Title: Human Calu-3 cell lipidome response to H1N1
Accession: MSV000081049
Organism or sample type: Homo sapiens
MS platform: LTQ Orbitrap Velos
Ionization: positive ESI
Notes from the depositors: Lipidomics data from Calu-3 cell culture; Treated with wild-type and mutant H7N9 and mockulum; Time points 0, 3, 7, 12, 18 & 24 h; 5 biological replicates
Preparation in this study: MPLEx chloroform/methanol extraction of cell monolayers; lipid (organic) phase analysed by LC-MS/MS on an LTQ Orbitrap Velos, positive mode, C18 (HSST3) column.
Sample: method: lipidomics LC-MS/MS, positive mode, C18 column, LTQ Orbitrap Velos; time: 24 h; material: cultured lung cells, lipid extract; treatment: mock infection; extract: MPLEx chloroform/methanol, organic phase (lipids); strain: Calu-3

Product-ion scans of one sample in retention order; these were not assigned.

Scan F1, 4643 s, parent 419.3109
127.0778;53,
148.9637;18,
274.0546;4,
275.1377;100,
293.1659;39,
359.1283;14,
361.2028;11,
401.3125;33,
402.2572;19,
410.9267;5

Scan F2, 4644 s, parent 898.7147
184.0531;68,
520.4746;14,
599.5469;31,
786.8445;25,
813.7643;12,
838.6539;18,
839.6138;12,
863.7463;11,
880.6036;41,
881.7871;100

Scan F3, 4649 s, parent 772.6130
184.0090;100,
508.5279;3,
631.6338;4,
714.6890;4,
729.5176;10,
736.7538;3,
743.0044;4,
749.9825;3,
754.8928;20,
755.8423;4

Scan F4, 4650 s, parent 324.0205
263.9445;100,
264.9158;48,
266.1691;5,
305.2653;8,
306.2401;14,
307.1062;7

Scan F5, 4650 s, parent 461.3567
95.0841;10,
109.1000;7,
137.9987;15,
149.0212;46,
179.0242;26,
222.9736;100,
223.9750;33,
224.9757;19,
403.2244;12,
459.1828;16

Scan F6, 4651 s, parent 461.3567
155.1563;22,
289.1240;48,
303.1803;57,
307.2842;28,
401.2072;58,
403.2763;98,
419.2996;19,
443.2481;100,
444.2509;34,
452.5414;41

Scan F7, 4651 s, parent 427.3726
95.0843;6,
101.0585;66,
109.1001;6,
111.0426;100,
129.0529;42,
139.1100;9,
185.1154;7,
203.1245;6,
234.1082;6,
312.9191;11

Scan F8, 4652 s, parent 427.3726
111.0517;3,
128.9997;11,
185.0585;3,
269.1638;100,
287.1886;23,
315.2391;7,
367.1339;6,
369.1236;3,
409.2796;11,
410.2939;8

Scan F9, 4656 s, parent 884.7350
183.9819;100,
184.9359;4,
698.2570;5,
701.8633;4,
824.5891;9,
826.0863;5,
866.0341;9,
866.9095;10,
867.6398;12,
876.3854;5

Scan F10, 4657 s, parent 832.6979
184.0426;100,
185.0758;18,
186.0047;3,
355.1068;8,
577.3419;4,
691.8632;3,
745.6570;3,
797.5168;4,
814.7513;7,
815.6349;6

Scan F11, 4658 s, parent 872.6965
184.1442;100,
464.5180;6,
492.5350;10,
549.4775;5,
599.5611;8,
808.3788;7,
813.6174;5,
846.9933;5,
854.6842;16,
855.6239;25

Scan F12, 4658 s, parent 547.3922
109.0999;3,
111.1156;2,
133.0844;10,
165.0884;2,
179.0236;2,
193.0103;15,
263.0151;11,
292.2322;3,
305.1340;100,
467.2151;4

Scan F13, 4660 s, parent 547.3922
305.1174;100,
323.1134;13,
417.0994;9,
435.2077;54,
487.0777;8,
488.0176;4,
489.3025;8,
529.5024;20,
530.4835;42,
539.0858;3

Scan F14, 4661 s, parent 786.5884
184.0014;100,
374.4075;3,
395.3775;5,
589.0773;3,
596.3553;3,
727.5756;3,
743.9424;5,
757.5531;3,
768.7395;19,
769.5916;7

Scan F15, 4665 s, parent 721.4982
184.0149;100,
185.0898;11,
325.2329;4,
595.3774;6,
661.3698;15,
663.4052;10,
675.5481;4,
677.2742;5,
703.1771;14,
703.9675;11

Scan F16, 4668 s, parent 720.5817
184.0318;100,
185.0213;3,
482.5266;2,
579.6019;6,
580.5003;3,
660.5590;3,
662.4072;3,
702.6788;11,
703.6776;6

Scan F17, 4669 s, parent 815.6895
183.9981;100,
559.5583;8,
676.5714;8,
755.7279;10,
756.7648;13,
757.4641;22,
771.6470;8,
797.6515;85,
798.4417;25,
807.5521;11

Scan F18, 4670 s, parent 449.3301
290.1958;12,
291.2574;12,
367.1741;9,
389.1244;28,
390.8134;41,
403.1151;9,
407.2635;9,
413.2493;17,
431.3471;100,
432.3358;35

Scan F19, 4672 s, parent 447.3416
99.0732;9,
141.1185;79,
148.9828;5,
289.0327;100,
307.2891;25,
387.1122;5,
389.3240;7,
429.4351;19,
430.3352;4,
431.1588;4

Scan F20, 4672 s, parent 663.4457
439.1972;13,
495.2593;100,
551.3204;72,
607.3821;19,
663.4454;2

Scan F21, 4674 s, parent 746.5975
183.9925;100,
547.4086;5,
604.8862;3,
605.5955;29,
688.4399;2,
703.5483;4,
728.5957;5,
729.6321;6

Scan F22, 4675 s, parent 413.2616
255.2115;10,
268.9622;19,
301.1296;100,
353.1870;26,
354.2118;9,
355.0212;21,
371.2959;8,
394.3789;10,
395.3606;52,
396.2953;20

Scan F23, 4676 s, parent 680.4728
586.4865;7,
603.5956;9,
620.0975;32,
622.0364;30,
624.3640;56,
638.2305;9,
645.4036;9,
662.5897;100,
663.5773;86,
671.2074;21

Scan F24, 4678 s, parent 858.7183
183.9805;100,
185.0809;7,
186.0319;3,
594.5789;3,
840.7512;3,
841.5505;6

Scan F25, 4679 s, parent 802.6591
183.9852;100,
184.9547;3,
742.5033;2,
759.7192;5,
767.0481;5,
784.4460;11,
785.3107;3

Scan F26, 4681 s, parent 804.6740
184.0372;100,
185.1414;2,
591.4014;3,
744.4377;2,
786.5209;4,
787.6466;6,
794.8298;3

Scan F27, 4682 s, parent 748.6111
183.9935;100,
184.9855;8,
364.2816;18,
385.2870;5,
607.7159;6,
688.4930;6,
690.1045;8,
729.9142;5,
730.6613;7,
731.7446;8

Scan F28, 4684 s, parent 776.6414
184.1383;100,
591.6912;12,
592.3759;5,
643.6987;5,
703.0580;7,
733.6464;12,
746.2294;7,
754.2196;5,
758.6206;23,
759.6619;8

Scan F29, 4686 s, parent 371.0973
106.0850;15,
111.0426;10,
116.9668;8,
133.0843;12,
149.0427;9,
195.0334;58,
266.9955;12,
285.0061;100,
285.9035;11,
355.0654;94

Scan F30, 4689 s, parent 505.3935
445.1810;54,
446.1652;17,
447.2648;32,
459.3313;12,
469.3565;10,
470.2722;12,
487.3408;100,
488.2955;71,
496.4866;12,
497.2948;10

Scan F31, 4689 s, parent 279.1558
95.0843;30,
109.1001;29,
121.0996;23,
123.1154;24,
135.1151;24,
149.0215;100,
218.9062;29,
219.0373;51,
261.1572;31,
261.2159;27

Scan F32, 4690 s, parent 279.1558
165.1513;11,
167.0065;13,
169.1587;10,
191.1932;14,
205.0804;48,
218.9802;16,
221.2486;12,
235.2075;13,
236.1143;10,
261.2466;100

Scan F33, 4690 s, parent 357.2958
115.0374;48,
224.9761;11,
244.8797;7,
268.9905;14,
285.0059;17,
286.0070;18,
286.8894;18,
287.0028;100,
288.0034;8,
339.2281;5

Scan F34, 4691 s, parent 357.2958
113.1259;15,
115.1214;45,
133.0038;22,
245.1852;83,
269.0044;38,
297.0861;36,
311.2879;16,
315.2734;12,
339.2943;100,
340.3013;27

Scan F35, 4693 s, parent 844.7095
184.0061;100,
464.3690;4,
537.6629;6,
560.2086;5,
785.0720;7,
785.7582;9,
792.3870;5,
813.1648;4,
826.9319;14,
828.1205;4

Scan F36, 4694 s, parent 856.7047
184.0093;100,
797.7197;5

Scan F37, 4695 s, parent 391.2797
113.1464;28,
148.9560;91,
166.9463;18,
260.9622;25,
279.0854;100,
331.0430;4,
373.2097;7,
374.1998;2

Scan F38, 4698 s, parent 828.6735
184.0231;100,
560.6281;3,
572.4656;4,
573.1104;5,
768.5018;9,
769.7527;12,
770.8379;5,
801.4794;3,
810.5371;9,
811.4385;10

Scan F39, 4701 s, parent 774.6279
184.0217;100,
184.9313;2,
481.4738;4,
633.4866;3,
731.6794;18,
756.6055;6,
757.5388;4

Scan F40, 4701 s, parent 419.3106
95.0842;7,
117.0692;9,
135.0788;18,
149.0214;100,
179.0246;6,
207.9624;7,
275.9692;7,
318.9639;7,
360.8337;23,
361.1667;11

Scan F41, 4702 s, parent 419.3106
127.0819;52,
149.0303;12,
274.1509;8,
275.0779;100,
293.2144;39,
297.1465;8,
359.1064;9,
401.3541;27,
402.3029;19,
419.3158;21

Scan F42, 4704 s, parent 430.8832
208.8880;13,
210.9381;5,
311.3305;2,
318.8781;55,
319.9138;4,
320.8813;100,
343.0303;2,
412.4260;2,
413.2722;3

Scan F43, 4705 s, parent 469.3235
213.2056;15,
329.2999;39,
358.9437;23,
409.1455;100,
410.0882;15,
411.0264;15,
425.3117;13,
433.3761;13,
451.3561;61,
452.3292;57

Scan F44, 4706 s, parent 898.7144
184.0077;52,
599.5136;16,
601.5972;23,
603.5455;14,
838.5831;16,
839.6565;8,
841.1718;8,
863.7423;12,
880.1980;19,
881.7380;100

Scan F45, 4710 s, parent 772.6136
184.0417;100,
503.4663;3,
532.6734;3,
589.5607;3,
602.5433;3,
664.3604;3,
713.4052;10,
729.5215;4,
736.0688;3,
754.8872;21

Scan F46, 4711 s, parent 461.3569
137.9985;17,
149.0211;41,
161.9983;8,
179.0238;20,
207.9661;8,
222.9734;100,
223.9746;35,
224.9762;21,
403.2280;8,
459.1828;17

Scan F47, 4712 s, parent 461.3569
289.0895;22,
303.1961;14,
401.1744;36,
403.2688;78,
405.3313;11,
419.1593;15,
425.3661;18,
443.2834;100,
444.2879;50,
459.3306;16

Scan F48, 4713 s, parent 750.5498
124.9981;3,
184.0708;100,
185.0744;20,
186.0751;7,
316.9001;3,
361.2671;3,
387.2842;6,
398.9898;7,
399.9923;8,
400.9913;15

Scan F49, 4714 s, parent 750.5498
184.0486;94,
364.3048;78,
387.4422;43,
390.3168;90,
690.4844;36,
691.9016;100,
692.8855;30,
707.4727;44,
732.4023;99,
733.5177;33

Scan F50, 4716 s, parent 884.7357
183.9989;100,
185.0025;4,
594.5071;3,
701.7885;4,
824.5002;7,
825.6733;9,
826.8876;5,
840.5842;3,
866.2429;3,
867.2166;10

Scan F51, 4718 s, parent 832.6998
184.0833;100,
185.0149;18,
355.0811;4,
706.5648;5,
773.5746;5,
774.6400;5,
775.4822;4,
789.6034;5,
814.8489;13,
815.6924;12

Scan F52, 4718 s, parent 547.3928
95.0843;3,
109.0997;2,
121.0633;2,
133.0840;11,
193.0102;15,
263.0147;9,
291.0087;2,
292.2307;3,
305.1342;100,
467.2139;3

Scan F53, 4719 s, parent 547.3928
305.1254;100,
323.1329;23,
417.3082;9,
435.2281;67,
487.1877;10,
488.0967;3,
489.3097;10,
529.3425;27,
530.4875;51,
538.7689;8

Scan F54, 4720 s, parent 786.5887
184.0295;100,
364.2472;3,
448.4333;3,
726.6694;5,
727.7246;9,
748.5812;4,
759.3135;3,
768.4866;14,
769.7803;6,
777.6151;3

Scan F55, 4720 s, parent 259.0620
90.0540;3,
114.9122;10,
116.9666;7,
121.0272;4,
156.9581;8,
175.1095;4,
205.9625;2,
217.0150;15,
230.2444;4,
259.0619;100

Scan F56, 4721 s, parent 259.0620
90.0886;20,
175.1791;22,
185.2391;14,
196.0798;19,
199.1581;42,
212.9443;20,
217.0352;32,
231.1462;34,
241.1121;100,
242.1345;37

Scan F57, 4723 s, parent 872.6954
184.0392;100,
464.3589;16,
492.4819;6,
504.3343;6,
599.5328;7,
813.7351;7,
837.8245;9,
854.6638;15,
855.6837;30,
863.3218;7

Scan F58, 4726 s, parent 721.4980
184.0403;100,
185.1846;7,
437.1287;3,
594.5018;4,
595.5317;4,
661.3302;12,
663.0864;4,
677.2819;3,
703.3514;22,
704.4736;11

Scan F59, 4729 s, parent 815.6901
184.0662;48,
185.1106;4,
559.5604;4,
751.9309;5,
755.7466;7,
756.7357;7,
772.6154;4,
797.7128;25,
798.5184;8,
815.6841;100

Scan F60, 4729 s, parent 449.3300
179.0366;11,
291.0871;10,
361.2455;10,
389.0851;59,
391.1015;57,
403.3787;9,
421.4546;13,
431.2797;100,
432.2984;36,
441.0515;20

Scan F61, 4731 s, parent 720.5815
183.9719;100,
482.3834;4,
579.5290;4,
580.5691;3,
594.4025;3,
660.1953;7,
685.6445;3,
701.8770;3,
702.7494;14,
703.7012;7

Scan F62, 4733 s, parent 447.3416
141.0835;64,
149.0352;3,
289.1840;100,
307.2126;35,
387.2233;6,
388.9626;5,
390.0740;2,
429.4598;24,
430.3873;9,
438.8807;2

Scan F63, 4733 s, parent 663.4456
439.1975;13,
495.2593;100,
551.3205;72,
607.3820;20

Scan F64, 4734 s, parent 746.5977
183.9955;100,
185.0846;4,
482.4612;3,
547.3513;10,
605.5862;34,
703.6635;6,
727.9354;3,
728.6992;6,
729.5988;6

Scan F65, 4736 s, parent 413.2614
255.2408;12,
301.1514;100,
313.2291;9,
353.0489;20,
355.2167;10,
371.1746;14,
377.4072;12,
394.4398;7,
395.2218;39,
396.2040;12

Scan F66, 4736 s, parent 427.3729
101.0586;46,
111.0427;100,
129.0530;64,
147.0628;7,
185.1144;9,
203.1246;5,
234.1082;4,
269.2083;5,
300.9512;5,
312.9193;4

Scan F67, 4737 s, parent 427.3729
110.9915;5,
129.0590;17,
185.0318;4,
269.1274;100,
287.1434;30,
297.2907;3,
315.2669;8,
367.0969;11,
409.2479;16,
410.2492;7

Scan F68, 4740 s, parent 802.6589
184.0078;100,
185.1295;3,
478.1308;3,
546.5123;2,
619.5975;3,
741.0082;4,
742.5703;2,
743.8528;3,
757.8578;3,
784.7921;3

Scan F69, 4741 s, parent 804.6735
183.9257;100,
185.0198;3,
591.5489;5,
621.5684;4,
744.4802;4,
745.6084;7,
760.4033;3,
786.7812;6,
787.6697;4

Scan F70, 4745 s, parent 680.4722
568.3770;8,
603.5481;12,
620.5322;24,
622.0909;16,
624.3670;41,
627.5001;7,
645.3430;12,
662.5502;100,
663.5865;87,
671.4620;13

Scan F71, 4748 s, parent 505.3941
411.2823;8,
445.1721;40,
446.1017;13,
447.2869;43,
461.4240;8,
470.3280;10,
487.4626;100,
488.4093;66,
489.2922;9,
496.9016;16

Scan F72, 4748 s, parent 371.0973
106.0848;12,
111.0425;9,
129.0529;9,
133.0839;10,
149.0432;6,
195.0331;41,
266.9964;13,
285.0057;78,
285.9019;9,
355.0650;100

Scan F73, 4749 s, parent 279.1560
95.0843;34,
109.0999;22,
121.0997;27,
149.0213;100,
205.9702;28,
207.9729;28,
218.9046;28,
219.0371;70,
222.9730;28,
261.2161;24

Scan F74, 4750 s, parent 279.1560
149.0208;24,
167.0095;45,
174.0498;14,
203.1609;17,
205.0732;91,
219.1341;38,
221.1214;17,
233.1177;14,
236.9615;29,
261.2107;100

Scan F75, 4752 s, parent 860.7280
183.9961;100,
185.1187;27,
186.0804;8,
478.5124;9,
675.6207;16,
689.5654;10,
800.6779;10,
801.8807;9,
842.7736;17,
843.5792;29

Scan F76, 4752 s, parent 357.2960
115.0374;50,
224.9751;9,
268.9927;14,
273.9758;7,
285.0052;22,
286.0046;12,
286.8908;17,
287.0028;100,
288.0054;8,
339.2252;8

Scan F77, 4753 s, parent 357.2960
114.9954;33,
133.0424;26,
245.2202;100,
265.2789;17,
268.0045;17,
269.0864;45,
296.9696;32,
299.2178;24,
339.3274;93,
340.2213;33

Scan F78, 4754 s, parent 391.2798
113.0985;28,
148.9833;83,
167.0213;17,
261.2220;19,
279.1218;100,
331.0188;2,
373.2906;7,
374.3088;3

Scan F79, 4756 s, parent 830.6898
184.0112;100

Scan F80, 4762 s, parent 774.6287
184.0067;100,
184.9438;3,
633.5560;4,
716.7144;3,
731.4487;14,
756.6565;13,
757.3281;7

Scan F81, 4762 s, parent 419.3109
109.0997;10,
117.0685;8,
123.1152;8,
135.0786;26,
149.0214;100,
205.9627;8,
207.9668;11,
318.9612;10,
360.8344;28,
361.1650;11

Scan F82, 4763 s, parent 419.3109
85.1196;9,
127.1072;55,
149.0118;20,
275.0638;100,
293.2155;40,
359.2415;17,
361.1800;8,
377.1420;6,
401.3375;45,
402.3221;14

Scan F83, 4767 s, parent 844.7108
184.0232;100,
464.4990;9,
490.5778;7,
588.5468;9,
698.8109;6,
784.3408;8,
785.6226;36,
808.6909;7,
826.7529;24,
827.7330;7

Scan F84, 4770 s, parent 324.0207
179.1500;3,
212.2530;2,
237.1852;2,
263.9490;100,
264.9115;55,
278.2225;3,
281.3313;3,
305.2924;7,
306.2375;11,
307.2612;5

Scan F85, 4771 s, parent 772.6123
183.9933;100,
684.7864;3,
695.8763;3,
712.7233;6,
713.6462;5,
714.5479;5,
729.6270;13,
742.5131;5,
754.7322;7,
755.7195;8

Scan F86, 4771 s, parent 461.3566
109.0994;8,
137.9985;19,
149.0213;37,
179.0249;18,
205.9709;8,
207.9651;8,
222.9735;100,
223.9743;35,
224.9763;24,
459.1823;11

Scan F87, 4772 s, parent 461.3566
141.1106;11,
289.2114;26,
303.2127;13,
373.4584;12,
401.2504;36,
402.1649;14,
403.2831;69,
443.2764;100,
444.2874;32,
459.2271;15

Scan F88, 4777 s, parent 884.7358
183.9922;100,
185.1616;4,
504.4238;4,
599.6497;3,
698.4293;3,
701.7451;3,
824.6194;7,
825.8029;5,
866.4791;5,
867.4739;5

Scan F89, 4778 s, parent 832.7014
183.9983;100,
185.0606;9,
186.1668;6,
355.2094;4,
577.0258;3,
772.6003;4,
773.6412;3,
774.9089;4,
804.6165;4,
814.8677;8

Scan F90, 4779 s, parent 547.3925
193.0793;3,
305.1063;100,
323.1674;15,
417.1589;11,
435.2546;67,
487.1062;14,
489.1997;9,
529.4573;25,
530.3773;43,
538.2932;3

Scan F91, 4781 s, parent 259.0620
159.0938;17,
161.1362;11,
175.0977;14,
185.0334;12,
199.0206;24,
215.1673;10,
217.1310;46,
230.1920;14,
241.1780;100,
242.1350;20

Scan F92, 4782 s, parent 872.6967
183.9846;100,
492.3859;8,
599.5867;9,
608.5086;16,
687.7753;8,
813.5836;12,
814.6268;6,
836.2766;7,
854.8955;19,
855.8391;28

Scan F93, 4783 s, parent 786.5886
183.9777;100,
504.3862;5,
586.0123;4,
636.5278;4,
726.8264;7,
728.0671;11,
729.0562;4,
768.8138;5,
769.6647;8,
782.6611;3

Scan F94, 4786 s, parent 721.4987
184.0075;100,
184.9982;12,
660.8949;12,
661.6222;12,
663.0044;14,
677.1970;6,
685.7971;6,
702.8982;14,
703.6840;29,
704.4349;8

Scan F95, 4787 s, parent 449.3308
179.1144;14,
290.1632;12,
291.2545;20,
389.2722;69,
390.9257;64,
406.0468;25,
413.3804;24,
418.7852;12,
431.2726;100,
432.2860;28

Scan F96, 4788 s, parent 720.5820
184.0253;100,
478.9256;2,
561.6857;2,
579.7241;5,
646.6763;2,
659.9784;4,
685.3716;3,
701.8311;4,
702.5737;14,
703.4750;9

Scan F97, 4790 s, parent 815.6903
184.1254;100,
495.6532;11,
559.3446;31,
573.7153;13,
639.8215;11,
698.3503;11,
727.5264;12,
756.6202;21,
797.7335;56,
798.7273;10

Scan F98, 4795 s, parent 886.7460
184.0415;100,
604.5220;14,
630.2627;15,
826.6929;10,
850.9330;18,
868.2487;15,
868.9927;28,
869.7378;23,
871.2029;10,
877.9690;9

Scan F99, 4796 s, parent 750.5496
124.9983;2,
184.0707;100,
185.0742;20,
186.0751;7,
316.8989;3,
361.2688;3,
387.2840;6,
398.9888;6,
399.9915;8,
400.9911;16

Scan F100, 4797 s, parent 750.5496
184.0391;100,
364.3330;66,
387.3451;50,
390.3333;69,
690.2230;29,
692.0294;52,
693.0850;19,
707.5509;21,
732.4370;58,
733.3209;15

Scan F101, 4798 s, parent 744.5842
183.9992;65,
504.4852;5,
603.5483;100,
659.4994;3,
684.5137;9,
685.9402;8,
709.4983;4,
725.7209;5,
726.6155;16,
727.5555;11

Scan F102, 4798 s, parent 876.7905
95.0845;10,
109.0994;7,
146.9796;25,
184.0705;100,
185.0739;10,
265.2492;13,
577.5097;78,
603.5251;32,
671.6233;10,
817.5959;20

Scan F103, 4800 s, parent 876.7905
577.5431;100,
579.5511;5,
592.0813;5,
603.5659;34,
605.5908;6,
691.6112;4,
817.6372;66,
818.7190;6,
858.4209;6,
859.8127;24

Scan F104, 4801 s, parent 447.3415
141.1044;54,
289.1318;100,
307.1690;24,
387.1728;3,
389.2076;6,
390.3089;5,
404.1007;3,
429.3861;14,
430.3813;5,
431.1700;3

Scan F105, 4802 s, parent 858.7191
184.0393;100,
185.0530;4,
594.5851;2,
841.7091;2

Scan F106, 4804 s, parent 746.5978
183.9678;100,
547.4178;10,
605.5483;27,
686.4547;3,
703.5942;4,
727.6554;3,
728.7720;7,
729.6490;7

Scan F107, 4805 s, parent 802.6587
183.9754;100,
184.9826;2,
784.7384;7

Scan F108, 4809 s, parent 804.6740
183.9707;100,
185.0133;3,
186.0460;4,
591.5507;3,
744.3741;9,
745.6375;5,
761.5222;4,
786.4762;11,
787.5895;10,
797.5527;3

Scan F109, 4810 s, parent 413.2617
269.2696;13,
301.1197;100,
313.1664;7,
353.1427;31,
355.1252;7,
371.2567;9,
377.3360;7,
394.4315;7,
395.3641;47,
396.2188;9

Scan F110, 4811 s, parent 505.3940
431.7097;7,
443.2147;6,
445.1164;21,
446.1219;10,
447.2422;26,
469.4556;8,
487.4641;100,
488.2860;45,
496.4671;19,
497.3167;9

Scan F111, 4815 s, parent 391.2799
113.0898;25,
148.9377;78,
166.9885;16,
261.0240;18,
279.1132;100,
331.1596;3,
332.9939;2,
373.2717;7

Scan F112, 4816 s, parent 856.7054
183.9711;100,
574.6411;3,
592.6381;3,
599.6078;2,
600.6321;2,
673.7687;2,
796.5995;3,
797.6840;5,
839.6776;2

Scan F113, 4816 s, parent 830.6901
183.9678;100,
184.8488;5,
574.4960;3,
592.5563;2,
689.7949;4,
794.4279;2,
813.0209;5,
813.8149;2

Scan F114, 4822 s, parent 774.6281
183.9760;100,
185.0854;3,
414.2909;4,
534.6946;3,
633.6392;6,
714.4390;6,
731.3990;15,
732.1061;3,
742.3242;3,
756.9609;9

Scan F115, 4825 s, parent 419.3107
109.0998;9,
123.0795;7,
135.0788;22,
149.0213;100,
207.9730;10,
222.9720;7,
275.9698;11,
318.9627;9,
360.8343;32,
361.1676;10

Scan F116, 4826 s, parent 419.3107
127.0934;54,
148.9634;11,
261.1895;4,
275.0889;100,
293.1795;37,
359.1303;13,
361.0886;8,
373.3416;4,
401.3167;24,
402.3671;15

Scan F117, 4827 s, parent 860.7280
183.9952;100,
185.1806;11,
186.0064;13,
578.5837;7,
603.7238;11,
775.7795;7,
802.6312;8,
840.0525;9,
842.6820;27,
843.5752;7

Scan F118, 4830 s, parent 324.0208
196.0493;2,
251.2171;2,
263.9547;100,
265.0158;52,
266.1027;3,
282.1727;2,
305.2662;7,
306.3011;15,
307.2006;4
